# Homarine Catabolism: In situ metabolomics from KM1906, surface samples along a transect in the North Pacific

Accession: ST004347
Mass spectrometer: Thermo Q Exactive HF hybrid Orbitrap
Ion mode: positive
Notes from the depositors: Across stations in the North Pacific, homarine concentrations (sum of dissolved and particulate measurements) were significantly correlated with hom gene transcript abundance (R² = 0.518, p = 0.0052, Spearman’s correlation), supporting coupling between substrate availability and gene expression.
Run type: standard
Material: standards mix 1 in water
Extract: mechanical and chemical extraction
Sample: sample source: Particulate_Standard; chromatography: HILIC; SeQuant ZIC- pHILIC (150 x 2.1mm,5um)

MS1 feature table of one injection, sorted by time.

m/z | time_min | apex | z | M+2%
105.034 | 5.11 | 4.4e4 | - | -
425.267 | 5.11 | 4.0e4 | - | -
327.149 | 5.11 | 3.7e4 | - | -
159.030 | 5.11 | 3.7e4 | - | -
334.311 | 5.11 | 3.2e4 | - | -
316.285 | 5.11 | 3.0e4 | - | -
451.401 | 5.13 | 7.7e4 | - | -
129.102 | 5.13 | 5.4e4 | - | -
137.068 | 5.13 | 4.3e4 | - | -
236.074 | 5.13 | 3.7e4 | - | -
217.015 | 5.13 | 3.5e4 | - | -
249.108 | 5.13 | 3.1e4 | - | -
336.311 | 5.13 | 3.1e4 | - | -
336.326 | 5.14 | 9.6e4 | - | -
352.198 | 5.14 | 6.3e4 | - | -
680.481 | 5.14 | 5.4e4 | - | -
128.107 | 5.14 | 2.5e4 | - | -
93.070 | 5.16 | 3.3e4 | - | -
77.039 | 5.17 | 3.7e4 | - | -
340.348 | 5.17 | 3.4e4 | - | -
114.157 | 5.17 | 2.8e4 | - | -
325.154 | 5.19 | 7.4e4 | - | -
159.149 | 5.19 | 5.1e4 | - | -
67.042 | 5.19 | 4.8e4 | - | -
493.328 | 5.19 | 4.0e4 | - | -
536.166 | 5.19 | 3.6e4 | - | -
233.112 | 5.20 | 5.1e4 | - | -
97.017 | 5.20 | 3.9e4 | - | -
313.176 | 5.20 | 3.7e4 | - | -
98.061 | 5.20 | 2.5e4 | - | -
173.081 | 5.20 | 2.5e4 | - | -
152.022 | 5.20 | 2.5e4 | - | -
246.243 | 5.22 | 3.1e4 | - | -
181.123 | 5.22 | 2.5e4 | - | -
314.092 | 5.23 | 5.8e4 | - | -
420.333 | 5.23 | 4.3e4 | - | -
209.154 | 5.23 | 3.7e4 | - | -
219.048 | 5.23 | 3.0e4 | - | -
158.986 | 5.23 | 2.8e4 | - | -
160.023 | 5.23 | 2.7e4 | - | -
202.144 | 5.25 | 3.6e4 | - | -
258.207 | 5.26 | 5.1e4 | - | -
114.384 | 5.26 | 4.5e4 | - | -
117.111 | 5.26 | 3.1e4 | - | -
278.212 | 5.26 | 3.1e4 | - | -
215.164 | 5.26 | 3.0e4 | - | -
356.280 | 5.26 | 2.9e4 | - | -
366.373 | 5.26 | 2.8e4 | - | -
428.276 | 5.26 | 2.7e4 | - | -
437.346 | 5.26 | 2.5e4 | - | -
114.131 | 5.28 | 3.8e4 | - | -
114.003 | 5.28 | 3.4e4 | - | -
158.137 | 5.28 | 2.5e4 | - | -
127.075 | 5.28 | 2.1e4 | - | -
422.100 | 5.29 | 3.1e4 | - | -
110.072 | 5.29 | 2.7e4 | - | -
160.133 | 5.29 | 2.6e4 | - | -
121.966 | 5.29 | 2.3e4 | - | -
199.144 | 5.31 | 3.1e4 | - | -
108.081 | 5.31 | 3.0e4 | - | -
93.070 | 5.31 | 2.7e4 | - | -
182.166 | 5.31 | 2.5e4 | - | -
249.185 | 5.31 | 2.3e4 | - | -
213.160 | 5.31 | 2.3e4 | - | -
236.113 | 5.32 | 3.6e4 | - | -
211.097 | 5.32 | 2.6e4 | - | -
136.112 | 5.32 | 2.4e4 | - | -
105.954 | 5.32 | 2.2e4 | - | -
268.155 | 5.32 | 2.0e4 | - | -
256.165 | 5.34 | 3.2e4 | - | -
432.388 | 5.34 | 3.2e4 | - | -
394.353 | 5.34 | 2.6e4 | - | -
322.295 | 5.34 | 2.4e4 | - | -
210.029 | 5.34 | 2.2e4 | - | -
424.363 | 5.34 | 2.2e4 | - | -
230.916 | 5.34 | 2.2e4 | - | -
144.077 | 5.35 | 3.4e4 | - | -
340.394 | 5.35 | 1.9e4 | - | -
149.117 | 5.37 | 2.8e4 | - | -
124.112 | 5.37 | 2.2e4 | - | -
199.054 | 5.37 | 1.9e4 | - | -
234.185 | 5.38 | 4.7e4 | - | -
216.095 | 5.38 | 3.3e4 | - | -
60.058 | 5.38 | 3.3e4 | - | -
185.117 | 5.38 | 2.0e4 | - | -
304.248 | 5.38 | 2.0e4 | - | -
306.181 | 5.38 | 1.9e4 | - | -
159.157 | 5.38 | 1.9e4 | - | -
227.201 | 5.40 | 3.3e4 | - | -
84.081 | 5.40 | 2.9e4 | - | -
350.327 | 5.40 | 2.4e4 | - | -
370.296 | 5.40 | 2.3e4 | - | -
447.348 | 5.40 | 2.1e4 | - | -
216.196 | 5.40 | 1.9e4 | - | -
371.327 | 5.41 | 5.0e4 | - | -
165.991 | 5.41 | 4.2e4 | - | -
125.082 | 5.41 | 3.0e4 | - | -
288.253 | 5.41 | 2.6e4 | - | -
123.117 | 5.41 | 2.4e4 | - | -
105.070 | 5.41 | 2.3e4 | - | -
432.238 | 5.41 | 2.2e4 | - | -
203.184 | 5.41 | 2.0e4 | - | -
137.107 | 5.41 | 2.0e4 | - | -
185.165 | 5.43 | 3.7e4 | - | -
200.128 | 5.43 | 2.2e4 | - | -
384.979 | 5.44 | 2.3e4 | - | -
229.073 | 5.44 | 2.3e4 | - | -
123.055 | 5.44 | 2.2e4 | - | -
354.337 | 5.44 | 2.2e4 | - | -
332.280 | 5.44 | 1.9e4 | - | -
172.153 | 5.46 | 2.4e4 | - | -
357.099 | 5.46 | 2.0e4 | - | -
464.374 | 5.48 | 4.4e4 | 1 | -
111.081 | 5.48 | 2.6e4 | - | -
399.359 | 5.48 | 2.2e4 | - | -
381.384 | 5.48 | 2.0e4 | - | -
114.111 | 5.49 | 1.0e5 | - | -
382.130 | 5.49 | 3.2e4 | - | -
262.144 | 5.49 | 3.0e4 | - | -
131.163 | 5.49 | 2.7e4 | - | -
327.078 | 5.49 | 2.5e4 | - | -
189.149 | 5.49 | 2.1e4 | - | -
292.014 | 5.51 | 6.2e4 | - | -
286.118 | 5.51 | 3.3e4 | - | -
117.111 | 5.51 | 3.0e4 | - | -
122.060 | 5.51 | 2.9e4 | - | -
166.966 | 5.51 | 2.5e4 | - | -
399.395 | 5.51 | 2.5e4 | - | -
117.103 | 5.51 | 2.3e4 | - | -
140.986 | 5.51 | 2.2e4 | - | -
134.118 | 5.51 | 2.0e4 | - | -
166.117 | 5.51 | 2.0e4 | - | -
181.015 | 5.52 | 4.6e4 | - | -
242.223 | 5.52 | 3.8e4 | - | -
88.051 | 5.52 | 3.0e4 | - | -
126.066 | 5.52 | 2.5e4 | - | -
322.296 | 5.52 | 2.5e4 | - | -
182.191 | 5.52 | 2.1e4 | - | -
257.153 | 5.54 | 2.9e4 | - | -
124.040 | 5.54 | 2.4e4 | - | -
199.054 | 5.54 | 2.4e4 | - | -
222.950 | 5.54 | 2.2e4 | - | -
198.128 | 5.55 | 4.6e4 | - | -
164.136 | 5.55 | 4.2e4 | - | -
294.952 | 5.55 | 4.1e4 | - | -
167.107 | 5.55 | 3.1e4 | - | -
260.151 | 5.55 | 2.5e4 | - | -
380.337 | 5.55 | 2.5e4 | - | -
126.092 | 5.55 | 2.2e4 | - | -
121.966 | 5.55 | 1.9e4 | - | -
157.142 | 5.55 | 1.9e4 | - | -
709.516 | 5.57 | 4.0e4 | - | -
154.086 | 5.57 | 2.7e4 | - | -
399.891 | 5.57 | 2.0e4 | - | -
200.165 | 5.57 | 2.0e4 | - | -
229.199 | 5.58 | 4.0e4 | - | -
60.058 | 5.58 | 3.2e4 | - | -
342.108 | 5.58 | 2.7e4 | - | -
148.112 | 5.58 | 2.2e4 | - | -
340.394 | 5.58 | 2.0e4 | - | -
106.050 | 5.60 | 7.3e4 | - | -
131.034 | 5.60 | 2.7e4 | - | -
447.348 | 5.60 | 2.4e4 | - | -
149.117 | 5.60 | 2.3e4 | - | -
123.056 | 5.60 | 2.1e4 | - | -
216.980 | 5.60 | 2.0e4 | - | -
369.429 | 5.61 | 2.8e4 | - | -
81.071 | 5.61 | 2.2e4 | - | -
460.270 | 5.61 | 2.0e4 | - | -
88.040 | 5.63 | 7.1e4 | - | -
288.290 | 5.63 | 4.8e4 | - | -
208.935 | 5.63 | 3.6e4 | - | -
312.229 | 5.63 | 3.5e4 | - | -
200.968 | 5.63 | 3.4e4 | - | -
198.149 | 5.63 | 3.2e4 | - | -
327.078 | 5.63 | 2.9e4 | - | -
181.123 | 5.63 | 2.6e4 | - | -
411.989 | 5.63 | 2.4e4 | - | -
344.299 | 5.63 | 2.3e4 | - | -
258.279 | 5.63 | 2.1e4 | - | -
206.140 | 5.63 | 2.0e4 | - | -
520.356 | 5.64 | 5.9e4 | - | -
285.201 | 5.64 | 5.6e4 | - | -
214.180 | 5.64 | 3.1e4 | - | -
99.092 | 5.64 | 2.8e4 | - | -
318.300 | 5.64 | 2.5e4 | - | -
116.053 | 5.64 | 2.4e4 | - | -
416.374 | 5.64 | 2.3e4 | - | -
182.118 | 5.64 | 2.2e4 | - | -
240.233 | 5.64 | 2.1e4 | - | -
185.165 | 5.64 | 2.0e4 | - | -
211.108 | 5.66 | 2.4e4 | - | -
339.088 | 5.66 | 2.2e4 | - | -
156.102 | 5.67 | 2.5e4 | - | -
202.217 | 5.67 | 2.1e4 | - | -
153.077 | 5.67 | 2.0e4 | - | -
229.073 | 5.67 | 1.9e4 | - | -
135.117 | 5.67 | 1.9e4 | - | -
354.099 | 5.69 | 3.5e4 | - | -
136.112 | 5.69 | 1.9e4 | - | -
294.206 | 5.70 | 3.9e4 | - | -
366.373 | 5.70 | 2.7e4 | - | -
357.968 | 5.70 | 2.6e4 | - | -
200.238 | 5.70 | 2.2e4 | - | -
278.212 | 5.70 | 2.1e4 | - | -
200.201 | 5.70 | 2.1e4 | - | -
135.102 | 5.72 | 3.7e4 | - | -
149.064 | 5.72 | 3.2e4 | - | -
151.012 | 5.72 | 3.1e4 | - | -
157.097 | 5.72 | 1.9e4 | - | -
389.213 | 5.74 | 3.2e4 | - | -
216.095 | 5.74 | 3.0e4 | - | -
210.029 | 5.74 | 2.1e4 | - | -
432.239 | 5.74 | 2.0e4 | - | -
117.066 | 5.75 | 2.0e4 | - | -
398.994 | 5.77 | 4.7e4 | - | -
521.359 | 5.77 | 2.3e4 | - | -
663.454 | 5.78 | 3.6e4 | - | -
62.037 | 5.78 | 2.8e4 | - | -
399.359 | 5.78 | 2.0e4 | - | -
274.122 | 5.80 | 2.6e4 | - | -
299.258 | 5.80 | 2.5e4 | - | -
127.112 | 5.80 | 2.3e4 | - | -
453.369 | 5.80 | 2.2e4 | - | -
202.217 | 5.80 | 2.2e4 | - | -
469.939 | 5.80 | 2.1e4 | - | -
235.081 | 5.80 | 2.0e4 | - | -
102.055 | 5.80 | 1.9e4 | - | -
208.021 | 5.80 | 1.9e4 | - | -
336.311 | 5.81 | 2.7e4 | - | -
382.877 | 5.81 | 2.5e4 | - | -
182.191 | 5.81 | 2.2e4 | - | -
240.170 | 5.81 | 2.1e4 | - | -
391.961 | 5.83 | 5.8e4 | - | -
227.212 | 5.83 | 4.9e4 | - | -
227.176 | 5.83 | 4.5e4 | - | -
218.978 | 5.83 | 4.0e4 | - | -
217.304 | 5.83 | 4.0e4 | - | -
93.045 | 5.83 | 3.0e4 | - | -
193.134 | 5.83 | 2.9e4 | - | -
354.337 | 5.83 | 2.3e4 | - | -
140.011 | 5.83 | 1.9e4 | - | -
102.067 | 5.84 | 8.2e4 | - | -
158.118 | 5.84 | 8.0e4 | - | -
400.888 | 5.84 | 6.7e4 | - | -
104.037 | 5.84 | 3.5e4 | - | -
91.042 | 5.84 | 3.4e4 | - | -
258.127 | 5.84 | 2.5e4 | - | -
394.353 | 5.84 | 2.5e4 | - | -
153.077 | 5.84 | 2.3e4 | - | -
124.076 | 5.84 | 2.1e4 | - | -
119.086 | 5.84 | 2.1e4 | - | -
230.916 | 5.84 | 2.1e4 | - | -
138.066 | 5.84 | 2.1e4 | - | -
121.072 | 5.86 | 3.5e4 | - | -
126.075 | 5.86 | 2.7e4 | - | -
332.149 | 5.86 | 2.5e4 | - | -
681.484 | 5.86 | 2.4e4 | - | -
258.279 | 5.86 | 2.2e4 | - | -
185.154 | 5.86 | 2.1e4 | - | -
257.153 | 5.86 | 1.9e4 | - | -
158.137 | 5.87 | 2.4e4 | - | -
216.196 | 5.87 | 2.4e4 | - | -
114.111 | 5.89 | 9.3e4 | - | -
245.194 | 5.89 | 3.6e4 | - | -
268.155 | 5.89 | 2.9e4 | - | -
117.103 | 5.89 | 2.0e4 | - | -
398.374 | 5.90 | 6.7e4 | 1 | -
356.279 | 5.90 | 3.4e4 | - | -
428.276 | 5.90 | 2.4e4 | - | -
160.133 | 5.90 | 2.4e4 | - | -
154.123 | 5.92 | 2.7e4 | - | -
300.202 | 5.92 | 2.6e4 | - | -
68.050 | 5.92 | 2.4e4 | - | -
158.986 | 5.92 | 2.4e4 | - | -
186.149 | 5.92 | 2.3e4 | - | -
180.175 | 5.92 | 2.1e4 | - | -
424.363 | 5.92 | 2.1e4 | - | -
415.211 | 5.92 | 2.0e4 | - | -
126.092 | 5.92 | 1.9e4 | - | -
139.112 | 5.93 | 2.7e4 | - | -
271.227 | 5.93 | 2.5e4 | - | -
202.964 | 5.93 | 2.2e4 | - | -
231.123 | 5.93 | 2.1e4 | - | -
200.165 | 5.93 | 2.0e4 | - | -
159.065 | 5.95 | 8.4e4 | - | -
191.164 | 5.95 | 3.1e4 | - | -
411.989 | 5.95 | 2.8e4 | - | -
340.394 | 5.95 | 2.6e4 | - | -
370.118 | 5.95 | 2.3e4 | - | -
262.238 | 5.95 | 2.2e4 | - | -
157.142 | 5.95 | 1.9e4 | - | -
60.058 | 5.96 | 3.4e4 | - | -
342.107 | 5.96 | 3.4e4 | - | -
344.299 | 5.96 | 2.9e4 | - | -
447.347 | 5.96 | 2.9e4 | - | -
135.117 | 5.96 | 2.1e4 | - | -
123.117 | 5.96 | 2.0e4 | - | -
167.037 | 5.98 | 5.8e4 | - | -
89.060 | 5.98 | 3.9e4 | - | -
216.095 | 5.98 | 3.3e4 | - | -
110.060 | 5.98 | 2.6e4 | - | -
163.148 | 5.98 | 2.5e4 | - | -
165.139 | 5.98 | 2.5e4 | - | -
136.112 | 5.98 | 2.4e4 | - | -
204.123 | 5.98 | 1.9e4 | - | -
123.056 | 5.99 | 2.8e4 | - | -
213.114 | 5.99 | 1.9e4 | - | -
162.113 | 6.01 | 3.0e4 | - | -
142.004 | 6.01 | 2.4e4 | - | -
217.310 | 6.01 | 1.9e4 | - | -
97.017 | 6.02 | 2.1e4 | - | -
384.403 | 6.04 | 4.7e4 | - | -
286.238 | 6.04 | 2.9e4 | - | -
261.243 | 6.04 | 2.9e4 | - | -
200.238 | 6.04 | 2.8e4 | - | -
256.166 | 6.04 | 2.8e4 | - | -
154.086 | 6.04 | 2.8e4 | - | -
203.184 | 6.04 | 2.4e4 | - | -
482.405 | 6.04 | 2.3e4 | - | -
240.233 | 6.04 | 2.2e4 | - | -
399.109 | 6.06 | 3.6e4 | - | -
227.298 | 6.06 | 3.1e4 | - | -
357.099 | 6.06 | 2.8e4 | - | -
102.055 | 6.06 | 2.7e4 | - | -
123.081 | 6.06 | 2.5e4 | - | -
193.095 | 6.06 | 2.4e4 | - | -
400.992 | 6.06 | 2.3e4 | - | -
318.301 | 6.06 | 2.2e4 | - | -
396.916 | 6.07 | 5.1e4 | - | -
384.359 | 6.07 | 4.7e4 | - | -
469.939 | 6.07 | 2.6e4 | - | -
306.181 | 6.07 | 2.4e4 | - | -
278.212 | 6.09 | 2.4e4 | - | -
200.201 | 6.09 | 2.3e4 | - | -
350.327 | 6.10 | 2.0e4 | - | -
227.201 | 6.12 | 3.1e4 | - | -
143.154 | 6.12 | 3.0e4 | - | -
217.970 | 6.12 | 2.7e4 | - | -
275.233 | 6.12 | 2.5e4 | - | -
428.276 | 6.12 | 2.4e4 | - | -
125.096 | 6.13 | 2.8e4 | - | -
286.117 | 6.13 | 2.4e4 | - | -
359.205 | 6.13 | 2.3e4 | - | -
316.285 | 6.15 | 3.9e4 | - | -
355.369 | 6.15 | 3.0e4 | - | -
300.202 | 6.15 | 2.3e4 | - | -
127.112 | 6.15 | 2.3e4 | - | -
354.337 | 6.15 | 2.3e4 | - | -
182.118 | 6.15 | 2.2e4 | - | -
275.175 | 6.15 | 2.1e4 | - | -
423.359 | 6.15 | 2.0e4 | - | -
424.364 | 6.15 | 2.0e4 | - | -
226.211 | 6.16 | 2.1e4 | - | -
299.258 | 6.16 | 2.0e4 | - | -
262.144 | 6.18 | 3.3e4 | - | -
216.095 | 6.18 | 3.0e4 | - | -
216.160 | 6.18 | 2.9e4 | - | -
322.296 | 6.18 | 2.2e4 | - | -
198.113 | 6.18 | 1.9e4 | - | -
149.117 | 6.19 | 2.9e4 | - | -
344.316 | 6.19 | 2.2e4 | - | -
108.045 | 6.19 | 2.0e4 | - | -
290.252 | 6.19 | 2.0e4 | - | -
313.996 | 6.21 | 2.5e4 | - | -
158.081 | 6.21 | 2.1e4 | - | -
453.369 | 6.22 | 2.5e4 | - | -
228.232 | 6.24 | 3.5e4 | - | -
123.081 | 6.24 | 2.4e4 | - | -
153.091 | 6.27 | 3.2e4 | - | -
131.163 | 6.27 | 2.3e4 | - | -
168.123 | 6.27 | 2.0e4 | - | -
120.056 | 6.29 | 6.4e4 | - | -
106.066 | 6.29 | 3.0e4 | - | -
124.112 | 6.29 | 2.3e4 | - | -
199.054 | 6.29 | 2.2e4 | - | -
216.196 | 6.29 | 1.9e4 | - | -
96.056 | 6.30 | 6.4e4 | - | -
85.052 | 6.30 | 4.5e4 | - | -
110.072 | 6.30 | 3.9e4 | - | -
84.056 | 6.30 | 3.9e4 | - | -
107.061 | 6.30 | 3.7e4 | - | -
97.051 | 6.30 | 3.2e4 | - | -
108.045 | 6.30 | 2.7e4 | - | -
211.170 | 6.30 | 2.6e4 | - | -
111.067 | 6.30 | 2.3e4 | - | -
101.108 | 6.30 | 2.2e4 | - | -
105.070 | 6.30 | 1.9e4 | - | -
96.045 | 6.32 | 5.6e4 | - | -
70.041 | 6.32 | 2.9e4 | - | -
380.337 | 6.32 | 2.0e4 | - | -
708.512 | 6.33 | 7.3e4 | - | -
123.056 | 6.33 | 3.8e4 | - | -
246.243 | 6.33 | 2.7e4 | - | -
144.081 | 6.33 | 2.6e4 | - | -
227.300 | 6.33 | 2.0e4 | - | -
113.046 | 6.35 | 2.8e4 | - | -
186.185 | 6.35 | 2.6e4 | - | -
124.040 | 6.35 | 2.3e4 | - | -
342.107 | 6.35 | 1.9e4 | - | -
